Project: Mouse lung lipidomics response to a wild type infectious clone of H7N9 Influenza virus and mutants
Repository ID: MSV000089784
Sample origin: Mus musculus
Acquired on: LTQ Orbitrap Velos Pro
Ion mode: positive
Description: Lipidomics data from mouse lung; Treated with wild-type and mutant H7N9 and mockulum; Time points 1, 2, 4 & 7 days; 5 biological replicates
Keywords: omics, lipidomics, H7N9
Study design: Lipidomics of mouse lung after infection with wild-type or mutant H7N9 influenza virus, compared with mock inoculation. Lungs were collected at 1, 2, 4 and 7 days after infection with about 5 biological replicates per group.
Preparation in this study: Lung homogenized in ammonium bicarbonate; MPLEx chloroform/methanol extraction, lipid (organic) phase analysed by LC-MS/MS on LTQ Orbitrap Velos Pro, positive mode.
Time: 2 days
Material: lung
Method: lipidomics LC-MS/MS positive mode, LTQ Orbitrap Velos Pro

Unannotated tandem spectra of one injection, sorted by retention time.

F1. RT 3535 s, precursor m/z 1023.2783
[
297.325 <12>
342.274 <15>
372.384 <13>
383.365 <16>
391.308 <12>
395.365 <17>
489.087 <17>
564.196 <17>
579.208 <16>
591.327 <12>
627.319 <38>
663.847 <14>
741.458 <11>
746.688 <20>
784.851 <14>
797.928 <26>
800.811 <18>
811.005 <18>
813.047 <12>
823.961 <13>
836.005 <13>
838.035 <20>
870.257 <13>
930.806 <26>
963.061 <15>
967.521 <14>
1004.993 <100>
1005.972 <42>
]

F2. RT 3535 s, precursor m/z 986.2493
[
251.036 <34>
267.053 <48>
281.088 <61>
282.143 <44>
283.059 <31>
341.069 <54>
355.163 <60>
356.094 <63>
357.123 <89>
358.087 <36>
371.133 <35>
372.197 <71>
373.162 <60>
374.257 <53>
429.162 <27>
430.094 <27>
431.057 <100>
433.226 <28>
445.194 <41>
446.405 <26>
447.148 <87>
448.158 <67>
449.252 <32>
506.220 <27>
521.253 <28>
522.347 <22>
523.276 <33>
969.002 <28>
]

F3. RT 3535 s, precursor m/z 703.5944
[
95.085 <4>
121.101 <4>
124.999 <6>
184.072 <100>
266.283 <5>
267.286 <3>
339.288 <11>
340.291 <13>
]

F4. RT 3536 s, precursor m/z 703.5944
[
184.050 <33>
339.274 <20>
340.297 <28>
364.307 <100>
365.270 <85>
390.308 <15>
391.327 <13>
643.761 <4>
685.629 <45>
]

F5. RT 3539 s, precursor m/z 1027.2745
[
341.418 <43>
412.340 <29>
576.591 <28>
618.654 <34>
621.610 <63>
640.245 <37>
645.430 <27>
648.690 <31>
734.698 <30>
745.411 <61>
747.513 <34>
748.500 <36>
753.438 <27>
764.657 <56>
770.771 <51>
774.584 <33>
868.771 <41>
873.777 <32>
895.868 <37>
930.120 <30>
967.985 <57>
983.933 <45>
991.202 <34>
994.620 <27>
995.856 <60>
1009.270 <72>
1010.075 <83>
1010.938 <100>
]

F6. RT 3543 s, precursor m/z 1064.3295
[
264.275 <15>
415.325 <15>
454.337 <23>
544.442 <16>
549.002 <20>
576.780 <14>
578.315 <29>
587.707 <16>
646.626 <16>
718.046 <18>
737.034 <15>
762.875 <24>
769.955 <15>
782.760 <15>
785.583 <15>
798.707 <15>
818.850 <13>
827.836 <19>
871.972 <21>
888.907 <22>
928.913 <24>
969.411 <18>
1003.951 <35>
1004.753 <49>
1006.033 <22>
1033.028 <15>
1045.956 <100>
1047.063 <75>
]

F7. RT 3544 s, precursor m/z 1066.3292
[
267.112 <25>
416.448 <27>
439.274 <24>
459.331 <77>
475.250 <39>
476.564 <28>
499.477 <28>
735.632 <33>
756.814 <26>
764.681 <31>
767.679 <58>
774.873 <37>
782.447 <40>
794.802 <38>
797.230 <34>
834.736 <35>
837.051 <63>
870.736 <29>
957.658 <25>
970.732 <33>
979.407 <32>
988.648 <41>
1004.045 <28>
1006.046 <44>
1022.896 <75>
1031.827 <28>
1047.972 <93>
1048.895 <100>
]

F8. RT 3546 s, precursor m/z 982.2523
[
249.126 <9>
251.093 <14>
266.985 <34>
281.051 <59>
281.821 <3>
284.997 <4>
297.121 <8>
325.096 <14>
341.054 <46>
341.855 <5>
355.109 <79>
356.070 <4>
359.126 <3>
371.064 <100>
415.270 <7>
429.143 <64>
433.354 <8>
445.152 <83>
503.197 <19>
519.218 <21>
964.476 <4>
]

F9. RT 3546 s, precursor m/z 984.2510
[
266.984 <51>
281.180 <46>
282.108 <39>
283.098 <33>
299.231 <9>
325.007 <18>
341.047 <36>
342.099 <18>
343.024 <41>
355.097 <96>
356.037 <24>
357.167 <47>
371.155 <100>
372.178 <39>
373.084 <61>
429.081 <56>
430.115 <25>
431.116 <55>
435.344 <9>
445.159 <72>
446.106 <51>
447.128 <36>
503.168 <32>
504.164 <10>
520.167 <22>
521.227 <28>
699.412 <9>
966.223 <16>
]

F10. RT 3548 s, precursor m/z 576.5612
[
252.267 <13>
264.267 <100>
282.278 <20>
]

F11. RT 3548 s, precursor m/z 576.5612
[
264.235 <99>
264.850 <6>
282.257 <9>
312.314 <6>
546.621 <18>
558.591 <100>
559.302 <5>
]

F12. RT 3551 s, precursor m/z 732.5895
[
184.071 <52>
339.322 <4>
340.329 <9>
341.300 <5>
364.269 <15>
365.277 <19>
366.287 <10>
367.329 <5>
368.348 <7>
369.364 <5>
392.354 <20>
393.335 <31>
394.328 <19>
591.627 <100>
592.230 <4>
714.655 <17>
]

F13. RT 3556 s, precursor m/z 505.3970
[
139.168 <5>
195.139 <5>
223.167 <5>
281.097 <13>
282.138 <9>
283.126 <16>
297.193 <6>
323.343 <6>
343.133 <5>
373.259 <5>
401.147 <6>
406.402 <6>
415.341 <7>
417.030 <23>
417.883 <5>
431.422 <8>
442.115 <9>
445.458 <13>
447.351 <21>
459.544 <9>
460.448 <28>
469.492 <9>
473.497 <5>
477.325 <5>
487.471 <100>
488.538 <29>
489.355 <6>
497.038 <14>
]

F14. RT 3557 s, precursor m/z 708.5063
[
184.072 <27>
185.076 <6>
439.202 <5>
495.263 <71>
551.325 <100>
607.388 <56>
663.450 <10>
]

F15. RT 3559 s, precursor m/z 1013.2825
[
268.026 <23>
281.114 <100>
282.219 <60>
296.107 <23>
372.310 <34>
373.195 <22>
403.376 <25>
428.754 <31>
445.189 <33>
521.245 <39>
547.465 <31>
583.840 <67>
588.806 <22>
597.061 <27>
617.686 <43>
688.795 <25>
730.489 <43>
782.758 <40>
803.721 <40>
809.023 <32>
877.793 <53>
917.719 <24>
955.249 <66>
956.720 <26>
964.329 <28>
978.347 <28>
993.232 <23>
995.408 <97>
]

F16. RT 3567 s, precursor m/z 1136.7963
[
356.165 <3>
530.696 <4>
632.763 <34>
650.808 <8>
729.213 <6>
794.925 <4>
810.824 <3>
812.779 <6>
818.700 <3>
824.802 <5>
832.910 <4>
863.324 <4>
957.009 <8>
1101.286 <5>
1118.887 <100>
1119.997 <4>
]

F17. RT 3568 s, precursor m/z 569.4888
[
159.164 <4>
161.019 <5>
173.045 <3>
175.161 <4>
177.070 <6>
185.118 <4>
187.140 <4>
201.127 <4>
211.115 <4>
215.157 <31>
225.125 <5>
229.167 <4>
243.133 <3>
257.201 <6>
267.241 <64>
285.216 <66>
303.160 <15>
473.400 <4>
481.315 <4>
495.251 <4>
506.463 <11>
509.152 <10>
511.473 <4>
513.435 <22>
524.553 <8>
533.691 <4>
551.486 <100>
552.463 <6>
]

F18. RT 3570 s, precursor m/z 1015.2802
[
291.307 <12>
357.118 <13>
389.296 <53>
390.326 <34>
402.296 <13>
415.217 <18>
416.194 <13>
433.060 <13>
447.259 <22>
448.181 <15>
629.527 <12>
742.234 <14>
784.598 <12>
785.451 <13>
810.793 <38>
811.809 <24>
831.784 <13>
834.012 <13>
897.666 <12>
913.420 <13>
939.720 <19>
951.927 <21>
955.496 <21>
956.894 <23>
979.149 <16>
997.080 <100>
997.912 <26>
1001.634 <16>
]

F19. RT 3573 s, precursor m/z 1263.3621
[
495.440 <47>
496.472 <18>
632.492 <17>
640.425 <17>
755.295 <11>
769.443 <100>
770.545 <13>
775.566 <12>
781.555 <17>
795.714 <10>
831.054 <13>
868.711 <12>
871.624 <10>
877.963 <11>
957.153 <29>
979.814 <14>
1012.859 <9>
1015.064 <13>
1016.636 <10>
1025.726 <31>
1052.299 <10>
1149.987 <9>
1186.159 <10>
1189.741 <9>
1245.909 <57>
1246.859 <24>
1247.519 <14>
1248.608 <14>
]

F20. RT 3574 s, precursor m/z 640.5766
[
263.226 <3>
283.241 <32>
284.235 <32>
285.243 <3>
311.289 <37>
312.283 <42>
313.311 <7>
337.291 <13>
338.266 <29>
339.277 <18>
340.284 <3>
341.307 <39>
342.306 <45>
343.294 <34>
353.314 <3>
355.376 <10>
367.272 <48>
369.292 <23>
381.328 <14>
395.342 <9>
535.471 <11>
549.555 <31>
563.614 <16>
604.853 <8>
605.603 <100>
621.794 <4>
622.774 <10>
623.596 <49>
]

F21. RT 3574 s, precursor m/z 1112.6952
[
99.939 <3>
731.266 <14>
787.327 <53>
843.390 <100>
899.452 <61>
955.514 <21>
1011.576 <3>
]

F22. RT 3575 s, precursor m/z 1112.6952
[
899.563 <9>
955.622 <47>
1011.684 <100>
1012.552 <5>
1067.697 <66>
1068.493 <3>
]

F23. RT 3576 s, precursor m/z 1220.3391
[
281.107 <6>
341.057 <4>
355.177 <6>
371.078 <4>
429.215 <15>
445.363 <4>
503.256 <13>
725.343 <11>
756.683 <5>
831.298 <10>
946.894 <6>
953.879 <5>
980.856 <7>
1160.095 <4>
1166.914 <3>
1184.139 <21>
1185.302 <100>
1202.207 <7>
]

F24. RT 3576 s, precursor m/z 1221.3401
[
282.115 <6>
341.121 <6>
355.112 <8>
357.177 <33>
372.049 <22>
397.242 <7>
429.291 <25>
430.148 <9>
431.193 <20>
504.239 <6>
744.665 <7>
950.081 <7>
994.902 <14>
1012.543 <23>
1188.539 <100>
]

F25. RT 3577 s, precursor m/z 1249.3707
[
269.144 <12>
281.085 <14>
281.951 <17>
295.276 <3>
313.018 <8>
327.016 <13>
341.063 <46>
355.075 <91>
357.103 <9>
372.153 <5>
429.207 <59>
430.104 <27>
431.148 <66>
503.137 <22>
504.115 <70>
505.239 <23>
519.213 <20>
562.960 <6>
725.206 <10>
727.344 <20>
773.552 <18>
935.885 <13>
1060.192 <10>
1187.366 <100>
]

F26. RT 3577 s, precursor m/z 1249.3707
[
267.072 <8>
268.028 <13>
281.056 <40>
325.033 <8>
326.343 <11>
328.015 <5>
341.163 <46>
341.985 <13>
345.846 <11>
355.145 <90>
356.071 <37>
371.132 <29>
399.310 <10>
429.134 <100>
430.099 <95>
445.254 <11>
446.092 <5>
503.136 <68>
504.183 <33>
507.118 <6>
520.178 <7>
564.222 <11>
651.150 <8>
815.644 <5>
1125.728 <18>
1184.199 <15>
1185.500 <8>
1186.493 <92>
]

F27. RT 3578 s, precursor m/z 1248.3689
[
267.051 <14>
281.134 <29>
288.317 <4>
324.964 <28>
327.068 <8>
341.087 <28>
355.113 <95>
371.156 <26>
415.040 <8>
429.137 <100>
445.241 <19>
503.162 <53>
519.298 <5>
651.284 <5>
822.791 <4>
964.781 <5>
1082.293 <4>
1108.221 <3>
1185.464 <47>
1231.604 <3>
]

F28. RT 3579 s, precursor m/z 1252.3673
[
283.333 <12>
324.941 <20>
326.095 <18>
341.028 <18>
342.003 <29>
343.092 <20>
344.099 <12>
345.225 <18>
355.111 <28>
357.303 <16>
369.195 <14>
371.215 <25>
372.170 <13>
429.160 <27>
430.210 <65>
431.097 <100>
445.149 <14>
503.229 <19>
504.215 <27>
506.225 <20>
825.672 <23>
881.804 <17>
950.224 <25>
1033.812 <33>
1188.188 <38>
1189.511 <52>
1219.835 <15>
1234.050 <16>
]

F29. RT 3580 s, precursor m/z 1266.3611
[
371.137 <56>
769.714 <29>
824.741 <9>
836.446 <100>
919.913 <25>
1026.372 <26>
1118.475 <58>
1156.270 <25>
1181.663 <78>
1221.170 <24>
1244.438 <33>
1251.212 <21>
]

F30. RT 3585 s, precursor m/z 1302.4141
[
527.515 <35>
640.343 <32>
662.433 <20>
667.339 <40>
671.005 <18>
675.136 <53>
695.629 <23>
714.135 <34>
779.220 <24>
834.059 <23>
888.972 <49>
994.939 <64>
995.959 <100>
1027.835 <58>
1032.071 <89>
1068.925 <24>
1107.827 <21>
1111.243 <51>
1117.035 <100>
1120.414 <56>
1126.161 <40>
1129.913 <31>
1142.317 <25>
1242.579 <94>
1244.159 <77>
1284.578 <20>
1285.286 <75>
1286.280 <87>
]

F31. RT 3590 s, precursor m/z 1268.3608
[
451.018 <20>
537.265 <16>
578.910 <19>
599.402 <17>
608.610 <27>
797.697 <24>
808.676 <30>
815.583 <27>
821.993 <42>
881.441 <11>
915.916 <20>
942.080 <20>
985.563 <19>
1015.666 <23>
1026.736 <18>
1030.297 <18>
1046.342 <41>
1120.534 <36>
1152.083 <33>
1166.257 <16>
1186.954 <16>
1206.948 <15>
1221.328 <15>
1231.686 <15>
1250.235 <46>
1252.379 <100>
1253.423 <18>
1254.862 <10>
]

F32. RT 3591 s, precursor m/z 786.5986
[
184.036 <100>
184.904 <8>
601.599 <4>
602.627 <7>
603.659 <4>
624.782 <7>
645.570 <9>
725.601 <6>
726.630 <58>
727.603 <26>
768.748 <6>
]

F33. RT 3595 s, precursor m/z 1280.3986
[
346.421 <47>
355.218 <30>
475.104 <33>
489.140 <33>
503.367 <37>
563.162 <34>
581.376 <41>
615.579 <37>
659.130 <66>
671.219 <51>
672.573 <66>
745.626 <62>
809.883 <71>
816.022 <41>
818.515 <58>
821.569 <63>
828.692 <45>
893.804 <46>
950.583 <63>
959.657 <33>
971.786 <43>
1033.827 <56>
1118.850 <33>
1192.201 <51>
1216.543 <73>
1223.981 <44>
1232.841 <45>
1262.583 <100>
]

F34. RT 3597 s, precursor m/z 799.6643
[
184.038 <100>
184.801 <3>
658.663 <14>
739.636 <3>
781.712 <22>
]

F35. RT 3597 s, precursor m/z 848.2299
[
146.981 <3>
184.072 <34>
237.078 <100>
311.097 <6>
355.069 <5>
664.598 <11>
788.589 <3>
]

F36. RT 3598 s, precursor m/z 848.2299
[
184.020 <7>
206.968 <10>
237.004 <100>
266.928 <4>
311.033 <15>
340.989 <7>
355.048 <11>
371.092 <13>
385.113 <8>
429.052 <10>
445.087 <14>
459.135 <6>
533.225 <6>
664.728 <3>
706.644 <4>
707.663 <16>
788.653 <50>
789.733 <26>
804.712 <6>
]

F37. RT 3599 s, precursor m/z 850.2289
[
184.072 <37>
185.076 <3>
223.062 <7>
237.078 <100>
238.079 <26>
239.075 <23>
311.097 <4>
]

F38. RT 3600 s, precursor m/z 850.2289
[
184.019 <16>
207.112 <9>
237.017 <100>
238.002 <35>
239.026 <30>
311.099 <11>
312.073 <6>
313.111 <7>
340.971 <6>
355.107 <11>
356.096 <8>
357.088 <8>
371.134 <12>
372.168 <7>
373.097 <7>
386.144 <5>
429.209 <6>
431.089 <10>
445.121 <11>
446.177 <5>
447.099 <9>
665.644 <6>
708.680 <45>
709.656 <41>
789.662 <6>
790.647 <42>
791.711 <21>
832.776 <10>
]

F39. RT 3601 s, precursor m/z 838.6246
[
184.042 <38>
652.691 <5>
653.654 <79>
654.660 <14>
655.628 <5>
756.681 <5>
761.616 <4>
777.680 <9>
778.681 <100>
779.658 <36>
780.666 <3>
791.678 <6>
]

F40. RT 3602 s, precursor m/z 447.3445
[
85.086 <16>
99.100 <16>
141.050 <68>
148.966 <7>
289.058 <100>
307.168 <31>
431.060 <8>
]

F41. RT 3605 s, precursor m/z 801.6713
[
184.072 <100>
185.076 <14>
186.077 <5>
]

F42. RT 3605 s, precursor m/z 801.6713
[
184.064 <100>
185.049 <18>
186.052 <5>
659.717 <6>
660.692 <64>
677.685 <4>
741.651 <5>
742.687 <7>
757.514 <6>
758.627 <8>
782.763 <8>
783.807 <22>
]

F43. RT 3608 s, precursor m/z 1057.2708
[
250.988 <10>
267.046 <30>
267.963 <26>
281.110 <32>
282.060 <9>
283.162 <11>
341.133 <56>
342.027 <12>
343.196 <15>
355.111 <100>
356.067 <56>
357.137 <43>
371.068 <66>
372.188 <19>
373.174 <32>
429.150 <29>
430.163 <19>
431.236 <21>
445.276 <43>
446.332 <22>
447.143 <45>
448.251 <9>
481.377 <13>
505.202 <20>
519.274 <11>
998.707 <10>
1039.992 <22>
1041.012 <13>
]

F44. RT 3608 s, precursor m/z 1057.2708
[
250.992 <13>
252.131 <6>
266.937 <34>
268.003 <17>
280.993 <33>
282.077 <10>
325.020 <16>
325.977 <6>
340.995 <54>
342.063 <23>
355.067 <100>
356.053 <50>
371.083 <75>
372.160 <48>
415.108 <8>
429.128 <44>
430.147 <29>
445.131 <60>
446.147 <52>
503.178 <8>
504.295 <10>
519.245 <15>
520.263 <14>
784.743 <5>
816.394 <5>
997.159 <9>
1039.112 <26>
1040.031 <6>
]

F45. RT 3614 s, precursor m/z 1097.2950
[
401.058 <25>
489.513 <26>
538.363 <21>
609.585 <25>
639.276 <24>
643.652 <22>
751.731 <22>
754.648 <33>
769.628 <26>
774.575 <25>
782.784 <22>
833.882 <28>
835.902 <20>
852.815 <22>
858.849 <28>
871.129 <27>
935.729 <22>
1010.076 <25>
1021.583 <22>
1038.062 <34>
1051.772 <28>
1053.203 <21>
1062.268 <20>
1062.991 <21>
1064.849 <37>
1066.067 <45>
1080.096 <100>
1080.771 <35>
]

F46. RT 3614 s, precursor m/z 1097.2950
[
657.703 <16>
715.611 <13>
751.619 <19>
757.559 <17>
766.926 <15>
771.517 <57>
796.158 <17>
811.722 <13>
824.573 <14>
831.608 <16>
835.829 <44>
837.275 <17>
838.761 <16>
840.659 <13>
922.288 <14>
966.953 <16>
967.800 <14>
1009.998 <18>
1012.249 <38>
1033.925 <20>
1036.995 <33>
1037.930 <28>
1040.740 <14>
1052.040 <13>
1053.557 <22>
1061.942 <18>
1079.071 <100>
1080.068 <52>
]

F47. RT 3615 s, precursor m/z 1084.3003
[
281.184 <28>
341.136 <20>
355.056 <53>
371.180 <29>
429.233 <19>
431.113 <17>
441.262 <15>
445.259 <49>
459.355 <14>
507.349 <62>
508.357 <24>
519.186 <25>
551.578 <19>
713.283 <30>
771.649 <15>
772.631 <18>
827.662 <28>
836.876 <17>
922.714 <17>
929.814 <14>
966.436 <20>
997.430 <15>
1023.287 <17>
1024.147 <23>
1048.945 <20>
1066.052 <100>
1066.906 <93>
1068.679 <14>
]

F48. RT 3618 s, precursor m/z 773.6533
[
184.039 <100>
184.839 <7>
632.660 <17>
755.748 <16>
]

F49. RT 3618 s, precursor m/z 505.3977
[
211.168 <6>
221.142 <6>
223.166 <5>
253.265 <7>
281.103 <19>
282.027 <7>
283.116 <28>
341.214 <9>
343.175 <7>
347.239 <6>
365.330 <5>
389.453 <5>
405.478 <5>
415.923 <6>
417.118 <17>
418.152 <5>
442.514 <12>
445.294 <17>
447.429 <20>
459.451 <9>
460.354 <38>
463.417 <8>
469.564 <7>
473.460 <8>
486.548 <5>
487.475 <100>
488.408 <24>
489.222 <11>
]

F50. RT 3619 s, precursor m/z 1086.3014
[
355.131 <95>
371.073 <32>
429.120 <44>
430.252 <35>
459.301 <44>
460.563 <33>
487.376 <19>
503.137 <63>
521.378 <23>
628.619 <22>
659.522 <18>
715.418 <33>
725.545 <26>
731.782 <28>
747.772 <20>
801.766 <29>
815.771 <21>
835.856 <21>
853.928 <25>
925.971 <23>
941.319 <19>
944.113 <20>
981.528 <25>
1027.062 <44>
1037.323 <76>
1050.922 <24>
1068.164 <100>
1069.179 <24>
]

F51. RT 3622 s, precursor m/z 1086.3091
[
267.014 <9>
281.193 <23>
341.127 <15>
343.091 <9>
355.134 <62>
356.171 <29>
357.135 <10>
429.090 <20>
446.433 <11>
447.147 <17>
490.379 <10>
503.170 <17>
504.125 <12>
505.186 <25>
578.797 <12>
603.620 <9>
660.672 <12>
836.805 <10>
958.907 <11>
1024.283 <14>
1029.019 <12>
1030.156 <9>
1038.571 <46>
1039.375 <100>
1053.386 <29>
1058.944 <14>
1069.892 <46>
1070.921 <45>
]
